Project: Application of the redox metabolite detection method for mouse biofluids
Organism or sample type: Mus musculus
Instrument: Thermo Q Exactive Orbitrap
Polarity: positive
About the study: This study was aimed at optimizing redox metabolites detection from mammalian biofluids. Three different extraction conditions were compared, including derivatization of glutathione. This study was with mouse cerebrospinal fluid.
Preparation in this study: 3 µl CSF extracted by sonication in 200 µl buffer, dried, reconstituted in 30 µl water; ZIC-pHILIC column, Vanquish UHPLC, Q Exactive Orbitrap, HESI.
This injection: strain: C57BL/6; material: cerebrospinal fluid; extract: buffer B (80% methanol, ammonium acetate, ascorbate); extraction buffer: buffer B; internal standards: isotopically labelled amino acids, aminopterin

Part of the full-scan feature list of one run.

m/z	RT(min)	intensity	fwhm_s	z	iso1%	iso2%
257.044	8.01	4.5e4	30	-	-	-
200.040	8.01	3.5e4	27	-	-	-
124.039	8.01	3.1e4	118	-	-	-
319.030	8.01	2.5e4	18	-	-	-
304.052	8.01	2.3e4	9	-	-	-
513.020	8.01	2.1e4	21	-	-	-
713.065	8.01	2.0e4	12	-	-	-
168.138	8.01	1.9e4	21	-	-	-
489.360	8.01	1.8e4	24	-	-	-
223.096	8.01	1.5e4	15	-	-	-
200.103	8.03	5.5e4	18	-	-	-
319.022	8.03	3.5e4	16	-	-	-
341.003	8.03	3.1e4	18	-	-	-
180.110	8.03	2.7e4	285	-	-	-
207.005	8.03	2.7e4	32	-	-	-
297.048	8.03	2.5e4	16	-	-	-
279.118	8.03	2.4e4	10	-	-	-
234.028	8.03	2.2e4	14	-	-	-
392.958	8.03	2.1e4	9	-	-	-
469.047	8.06	4.8e4	19	-	-	-
505.032	8.06	4.4e4	18	-	-	-
281.067	8.06	2.8e4	12	-	-	-
278.973	8.06	2.0e4	13	-	-	-
173.056	8.06	1.8e4	9	-	-	-
75.093	8.06	1.8e4	10	-	-	-
297.039	8.08	5.4e4	18	-	-	-
324.034	8.08	4.9e4	15	-	-	-
336.077	8.08	4.5e4	21	-	-	-
359.001	8.08	3.7e4	19	-	-	-
194.049	8.08	3.0e4	12	-	-	-
198.112	8.08	2.8e4	181	-	-	-
314.980	8.08	2.7e4	16	-	-	-
185.159	8.08	2.2e4	36	-	-	-
577.413	8.08	2.1e4	38	-	-	-
336.104	8.08	1.8e4	13	-	-	-
292.034	8.08	1.8e4	30	-	-	-
208.133	8.08	1.8e4	38	-	-	-
211.180	8.08	1.7e4	21	-	-	-
193.002	8.11	3.5e4	53	-	-	-
555.004	8.11	3.5e4	27	-	-	-
447.065	8.11	3.3e4	16	-	-	-
232.081	8.11	2.9e4	26	-	-	-
126.055	8.11	2.6e4	17	-	-	-
398.982	8.11	2.3e4	30	-	-	-
215.164	8.11	2.2e4	26	-	-	-
392.095	8.11	2.2e4	18	-	-	-
557.246	8.11	2.0e4	16	-	-	-
306.300	8.11	2.0e4	47	-	-	-
244.118	8.11	1.7e4	10	-	-	-
429.004	8.11	1.7e4	15	-	-	-
158.190	8.11	1.3e4	9	-	-	-
365.173	8.13	3.4e4	15	-	-	-
633.070	8.13	3.4e4	24	-	-	-
412.959	8.13	2.9e4	14	-	-	-
663.050	8.13	2.8e4	12	-	-	-
241.067	8.13	2.8e4	32	-	-	-
177.112	8.13	2.6e4	17	-	-	-
601.522	8.13	1.9e4	54	-	-	-
279.180	8.13	1.8e4	29	-	-	-
153.127	8.16	3.5e4	217	-	-	-
655.064	8.16	3.0e4	21	-	-	-
657.034	8.16	2.4e4	15	-	-	-
227.200	8.16	1.9e4	20	-	-	-
137.096	8.16	1.6e4	11	-	-	-
174.998	8.18	2.2e4	17	-	-	-
262.165	8.18	1.9e4	11	-	-	-
196.126	8.18	1.9e4	30	-	-	-
417.238	8.18	1.6e4	14	-	-	-
580.322	8.21	3.3e4	29	-	-	-
752.513	8.21	3.1e4	27	-	-	-
312.362	8.21	3.0e4	42	-	-	-
222.112	8.21	2.5e4	12	-	-	-
125.107	8.21	2.4e4	121	-	-	-
340.267	8.21	2.2e4	24	-	-	-
203.139	8.21	2.1e4	9	-	-	-
126.066	8.21	1.9e4	12	-	-	-
166.134	8.21	1.9e4	23	-	-	-
452.394	8.21	1.9e4	26	-	-	-
72.081	8.21	1.9e4	26	-	-	-
876.798	8.21	1.8e4	11	-	-	-
317.149	8.21	1.7e4	24	-	-	-
235.154	8.21	1.7e4	12	-	-	-
187.096	8.21	1.7e4	18	-	-	-
374.991	8.21	1.6e4	8	-	-	-
658.508	8.21	1.6e4	17	-	-	-
276.144	8.23	3.6e4	11	-	-	-
177.055	8.23	3.4e4	379	-	-	-
200.201	8.23	2.3e4	38	-	-	-
390.968	8.23	2.2e4	9	-	-	-
760.218	8.23	2.1e4	47	-	-	-
181.122	8.23	2.1e4	71	-	-	-
331.076	8.23	2.0e4	8	-	-	-
172.141	8.23	1.7e4	45	-	-	-
137.025	8.23	1.7e4	14	-	-	-
408.367	8.23	1.7e4	11	-	-	-
157.086	8.23	1.6e4	41	-	-	-
232.043	8.23	1.6e4	11	-	-	-
125.037	8.26	2.5e4	9	-	-	-
183.012	8.26	1.4e4	8	-	-	-
362.959	8.28	3.4e4	30	-	-	-
256.010	8.28	3.0e4	17	-	-	-
157.122	8.28	2.7e4	332	-	-	-
239.128	8.28	2.3e4	56	-	-	-
214.984	8.28	2.2e4	32	-	-	-
111.055	8.28	2.0e4	11	-	-	-
319.284	8.28	1.6e4	17	-	-	-
127.087	8.28	1.3e4	15	-	-	-
240.033	8.31	3.4e4	14	-	-	-
99.055	8.31	2.2e4	133	-	-	-
117.139	8.31	1.8e4	17	-	-	-
275.163	8.31	1.7e4	17	-	-	-
140.959	8.33	3.1e4	20	-	-	-
322.910	8.33	2.7e4	38	-	-	-
218.987	8.33	2.1e4	26	-	-	-
159.149	8.33	1.9e4	27	-	-	-
374.062	8.36	2.5e4	29	-	-	-
236.966	8.36	2.2e4	14	-	-	-
213.185	8.36	2.1e4	56	-	-	-
262.128	8.36	1.7e4	9	-	-	-
233.063	8.39	2.9e4	17	-	-	-
304.899	8.39	2.3e4	23	-	-	-
96.957	8.39	1.7e4	20	-	-	-
283.224	8.39	1.4e4	11	-	-	-
133.101	8.39	1.4e4	8	-	-	-
142.969	8.41	3.0e4	17	-	-	-
400.886	8.41	2.4e4	9	-	-	-
305.303	8.41	2.2e4	12	-	-	-
215.164	8.41	1.9e4	17	-	-	-
116.107	8.41	1.9e4	14	-	-	-
361.222	8.41	1.9e4	24	-	-	-
374.903	8.41	1.8e4	14	-	-	-
186.944	8.44	2.6e4	36	-	-	-
91.054	8.44	2.3e4	29	-	-	-
136.950	8.44	2.2e4	23	-	-	-
170.165	8.44	2.2e4	35	-	-	-
314.146	8.44	2.0e4	29	-	-	-
142.134	8.44	1.8e4	48	-	-	-
144.102	8.44	1.7e4	9	-	-	-
126.091	8.44	1.6e4	12	-	-	-
202.921	8.46	4.0e4	36	-	-	-
115.075	8.46	2.1e4	42	-	-	-
216.050	8.46	2.1e4	11	-	-	-
477.397	8.46	1.8e4	11	-	-	-
116.071	8.46	1.6e4	9	-	-	-
194.154	8.46	1.6e4	14	-	-	-
137.096	8.46	1.6e4	11	-	-	-
162.929	8.49	2.5e4	26	-	-	-
125.038	8.49	2.3e4	21	-	-	-
205.137	8.49	1.6e4	20	-	-	-
159.100	8.49	1.4e4	20	-	-	-
139.075	8.51	2.6e4	128	-	-	-
221.138	8.51	1.7e4	36	-	-	-
235.154	8.51	1.3e4	8	-	-	-
154.134	8.54	3.9e4	38	-	-	-
425.287	8.54	3.5e4	69	-	-	-
248.113	8.54	3.3e4	14	-	-	-
417.039	8.54	2.4e4	23	-	-	-
329.159	8.54	2.3e4	12	-	-	-
122.006	8.54	2.3e4	11	-	-	-
364.341	8.54	2.2e4	32	-	-	-
174.112	8.54	2.1e4	14	-	-	-
127.050	8.54	2.0e4	26	-	-	-
665.465	8.54	2.0e4	12	-	-	-
180.102	8.54	1.8e4	32	-	-	-
489.360	8.54	1.6e4	9	-	-	-
87.044	8.54	1.6e4	15	-	-	-
137.132	8.54	1.5e4	17	-	-	-
300.201	8.54	1.5e4	17	-	-	-
230.175	8.54	1.4e4	35	-	-	-
98.984	8.56	4.3e4	39	-	-	-
396.051	8.56	2.9e4	18	-	-	-
156.102	8.56	2.0e4	32	-	-	-
144.175	8.56	1.8e4	8	-	-	-
160.181	8.56	1.7e4	12	-	-	-
183.149	8.56	1.2e4	14	-	-	-
163.112	8.59	1.9e4	12	-	-	-
143.081	8.59	1.6e4	23	-	-	-
191.111	8.59	1.4e4	11	-	-	-
656.580	8.61	1.9e4	18	-	-	-
275.164	8.61	1.8e4	15	-	-	-
191.103	8.64	1.8e4	8	-	-	-
355.054	8.64	1.8e4	12	-	-	-
355.116	8.66	1.6e4	12	-	-	-
187.133	8.66	1.4e4	8	-	-	-
189.123	8.66	1.4e4	12	-	-	-
196.126	8.66	1.3e4	8	-	-	-
275.087	8.69	3.3e4	14	-	-	-
230.999	8.69	2.5e4	14	-	-	-
180.044	8.69	2.2e4	44	-	-	-
200.172	8.69	1.5e4	21	-	-	-
297.068	8.71	2.0e4	11	-	-	-
169.040	8.74	5.2e4	15	-	-	-
159.014	8.74	3.9e4	15	-	-	-
358.979	8.74	3.8e4	11	-	-	-
107.065	8.74	3.7e4	14	-	-	-
74.098	8.74	3.6e4	17	-	-	-
78.067	8.74	3.2e4	11	-	-	-
316.188	8.74	3.2e4	35	-	-	-
193.122	8.74	2.8e4	149	-	-	-
494.352	8.74	2.8e4	35	-	-	-
216.066	8.74	2.7e4	23	-	-	-
339.131	8.74	2.2e4	21	-	-	-
164.128	8.74	2.1e4	32	-	-	-
91.054	8.74	2.1e4	17	-	-	-
319.284	8.74	2.1e4	14	-	-	-
196.105	8.74	1.9e4	29	-	-	-
240.999	8.74	1.8e4	15	-	-	-
180.102	8.74	1.8e4	11	-	-	-
326.378	8.74	1.5e4	12	-	-	-
159.100	8.74	1.5e4	8	-	-	-
499.204	8.74	1.5e4	29	-	-	-
367.245	8.74	1.4e4	8	-	-	-
110.071	8.76	5.6e4	17	-	-	-
74.060	8.76	4.3e4	26	-	-	-
557.246	8.76	3.9e4	44	-	-	-
193.095	8.76	3.3e4	30	-	-	-
457.157	8.76	3.0e4	36	-	-	-
168.946	8.76	2.6e4	30	-	-	-
75.093	8.76	2.4e4	15	-	-	-
291.252	8.76	2.3e4	72	-	-	-
336.105	8.76	2.3e4	18	-	-	-
759.220	8.76	2.2e4	74	-	-	-
441.297	8.76	2.2e4	21	-	-	-
120.089	8.76	2.1e4	32	-	-	-
537.355	8.76	1.9e4	36	-	-	-
143.019	8.76	1.8e4	17	-	-	-
165.080	8.76	1.7e4	11	-	-	-
221.074	8.76	1.7e4	17	-	-	-
140.002	8.79	5.4e4	21	-	-	-
234.917	8.79	2.9e4	36	-	-	-
101.107	8.79	2.8e4	86	-	-	-
116.071	8.79	1.4e4	14	-	-	-
202.960	8.81	5.2e4	30	-	-	-
186.983	8.81	2.9e4	35	-	-	-
406.985	8.81	2.8e4	36	-	-	-
164.136	8.81	2.4e4	51	-	-	-
424.995	8.81	2.4e4	38	-	-	-
184.045	8.84	3.8e4	27	-	-	-
225.034	8.84	3.8e4	30	-	-	-
96.957	8.84	1.7e4	14	-	-	-
222.005	8.86	4.9e4	26	-	-	-
549.412	8.86	4.5e4	33	-	-	-
220.971	8.86	4.3e4	24	-	-	-
413.266	8.86	3.3e4	36	-	-	-
280.104	8.86	3.2e4	57	-	-	-
198.097	8.86	3.0e4	35	-	-	-
214.032	8.86	2.9e4	39	-	-	-
374.062	8.86	2.7e4	39	-	-	-
405.097	8.86	2.7e4	26	-	-	-
399.080	8.86	2.7e4	27	-	-	-
186.066	8.86	2.5e4	12	-	-	-
476.321	8.86	2.4e4	21	-	-	-
209.052	8.86	2.4e4	17	-	-	-
213.048	8.86	2.3e4	21	-	-	-
398.058	8.86	2.3e4	18	-	-	-
233.063	8.86	2.1e4	11	-	-	-
278.247	8.86	2.0e4	45	-	-	-
170.117	8.86	2.0e4	44	-	-	-
439.219	8.86	1.8e4	12	-	-	-
137.096	8.86	1.7e4	9	-	-	-
408.367	8.86	1.6e4	9	-	-	-
279.038	8.86	1.6e4	12	-	-	-
136.048	8.89	4.7e4	11	-	-	-
186.160	8.89	3.8e4	86	-	-	-
74.099	8.89	3.6e4	11	-	-	-
106.086	8.89	3.5e4	66	-	-	-
180.087	8.89	3.2e4	50	-	-	-
236.073	8.89	3.2e4	26	-	-	-
200.023	8.89	2.6e4	14	-	-	-
355.284	8.89	2.4e4	90	-	-	-
167.048	8.89	2.0e4	8	-	-	-
225.022	8.89	2.0e4	12	-	-	-
207.017	8.89	1.9e4	8	-	-	-
166.046	8.89	1.8e4	21	-	-	-
132.071	8.91	4.5e4	17	-	-	-
144.065	8.91	3.6e4	30	-	-	-
206.027	8.91	3.3e4	27	-	-	-
339.059	8.91	3.3e4	24	-	-	-
124.024	8.91	3.3e4	30	-	-	-
522.384	8.91	3.3e4	38	-	-	-
435.057	8.91	2.8e4	20	-	-	-
405.299	8.91	2.6e4	38	-	-	-
219.017	8.91	2.1e4	23	-	-	-
245.082	8.91	2.1e4	21	-	-	-
259.010	8.91	1.9e4	20	-	-	-
166.064	8.91	1.9e4	45	-	-	-
159.065	8.91	1.8e4	11	-	-	-
98.975	8.94	2.3e4	26	-	-	-
100.039	8.94	1.5e4	14	-	-	-
203.143	8.96	2.3e4	100	-	-	-
132.117	8.96	2.0e4	14	-	-	-
232.042	8.96	2.0e4	21	-	-	-
374.903	8.96	2.0e4	12	-	-	-
326.146	8.96	1.4e4	12	-	-	-
114.066	8.99	4.8e4	21	-	-	-
261.121	8.99	4.4e4	21	-	-	-
275.946	8.99	4.3e4	32	-	-	-
403.013	8.99	4.1e4	27	-	-	-
139.075	8.99	2.8e4	36	-	-	-
255.145	8.99	2.7e4	15	-	-	-
142.035	8.99	2.6e4	38	-	-	-
301.074	8.99	2.1e4	20	-	-	-
163.112	8.99	2.0e4	15	-	-	-
131.107	8.99	1.7e4	8	-	-	-
385.003	9.01	3.4e4	35	-	-	-
281.029	9.01	3.3e4	21	-	-	-
111.117	9.01	2.9e4	88	-	-	-
323.000	9.01	2.6e4	33	-	-	-
539.163	9.01	2.2e4	63	-	-	-
126.103	9.01	1.6e4	11	-	-	-
586.092	9.04	3.8e4	14	-	-	-
185.154	9.04	2.8e4	136	-	-	-
588.446	9.04	2.4e4	42	-	-	-
429.996	9.04	2.1e4	14	-	-	-
116.071	9.04	2.1e4	14	-	-	-
136.076	9.04	1.8e4	29	-	-	-
116.016	9.04	1.7e4	15	-	-	-
441.979	9.06	3.2e4	12	-	-	-
412.033	9.06	2.5e4	15	-	-	-
183.138	9.06	2.3e4	78	-	-	-
417.039	9.06	2.1e4	53	-	-	-
292.041	9.09	5.6e4	18	-	-	-
615.022	9.09	4.4e4	12	-	-	-
177.112	9.09	2.2e4	41	-	-	-
329.950	9.09	2.1e4	14	-	-	-
158.996	9.09	1.8e4	26	-	-	-
148.004	9.11	5.0e4	15	-	-	-
273.009	9.11	3.7e4	17	-	-	-
378.979	9.11	2.2e4	11	-	-	-
434.959	9.11	2.1e4	9	-	-	-
239.128	9.11	2.0e4	24	-	-	-
182.009	9.11	1.8e4	15	-	-	-
291.252	9.11	1.8e4	23	-	-	-
187.993	9.14	4.7e4	17	-	-	-
649.969	9.14	4.6e4	12	-	-	-
378.039	9.14	4.5e4	15	-	-	-
338.036	9.14	2.8e4	12	-	-	-
116.107	9.14	2.6e4	48	-	-	-
333.299	9.14	2.5e4	11	-	-	-
428.010	9.14	2.2e4	17	-	-	-
193.002	9.14	2.1e4	68	-	-	-
147.065	9.14	2.0e4	15	-	-	-
87.092	9.14	1.9e4	12	-	-	-
159.065	9.14	1.8e4	54	-	-	-
400.253	9.14	1.5e4	14	-	-	-
147.069	9.16	5.6e4	12	-	-	-
147.123	9.16	4.9e4	18	-	-	-
130.043	9.16	4.7e4	12	-	-	-
415.042	9.16	4.1e4	72	-	-	-
456.950	9.16	4.0e4	14	-	-	-
130.089	9.16	3.9e4	18	-	-	-
308.018	9.16	3.4e4	20	-	-	-
155.118	9.16	3.2e4	149	-	-	-
122.096	9.16	3.2e4	32	-	-	-
422.015	9.16	3.2e4	15	-	-	-
356.057	9.16	2.9e4	11	-	-	-
422.337	9.16	2.7e4	15	-	-	-
603.010	9.16	2.7e4	6	-	-	-
462.958	9.16	2.7e4	15	-	-	-
175.972	9.16	2.6e4	12	-	-	-
251.046	9.16	2.6e4	9	-	-	-
512.415	9.16	2.6e4	69	-	-	-
125.038	9.16	2.6e4	17	-	-	-
577.413	9.16	2.5e4	12	-	-	-
164.136	9.16	2.5e4	56	-	-	-
518.432	9.16	2.3e4	18	-	-	-
220.133	9.16	2.1e4	14	-	-	-
326.377	9.16	2.0e4	17	-	-	-
354.284	9.16	1.9e4	9	-	-	-
443.070	9.16	1.9e4	6	-	-	-
198.112	9.16	1.8e4	12	-	-	-
394.016	9.19	5.4e4	14	-	-	-
170.055	9.19	4.1e4	15	-	-	-
349.109	9.19	3.2e4	9	-	-	-
164.128	9.19	2.3e4	30	-	-	-
251.070	9.19	2.2e4	104	-	-	-
75.093	9.19	2.2e4	50	-	-	-
317.149	9.19	1.9e4	45	-	-	-
130.010	9.21	3.8e4	18	-	-	-
609.026	9.21	2.8e4	12	-	-	-
464.143	9.21	2.7e4	54	-	-	-
308.279	9.21	2.6e4	52	-	-	-
535.264	9.21	2.0e4	35	-	-	-
337.096	9.24	5.2e4	12	-	-	-
315.127	9.24	4.1e4	12	-	-	-
315.114	9.24	3.1e4	11	-	-	-
169.051	9.24	3.0e4	9	-	-	-
332.005	9.24	2.7e4	139	-	-	-
269.938	9.24	2.1e4	23	-	-	-
112.039	9.24	2.0e4	6	-	-	-
400.020	9.24	2.0e4	11	-	-	-
293.174	9.24	1.9e4	15	-	-	-
120.089	9.24	1.9e4	26	-	-	-
220.198	9.24	1.7e4	24	-	-	-
477.397	9.24	1.6e4	24	-	-	-
331.092	9.27	5.5e4	12	-	-	-
98.984	9.27	4.7e4	23	-	-	-
337.109	9.27	4.5e4	12	-	-	-
521.125	9.27	2.8e4	8	-	-	-
120.044	9.27	2.6e4	21	-	-	-
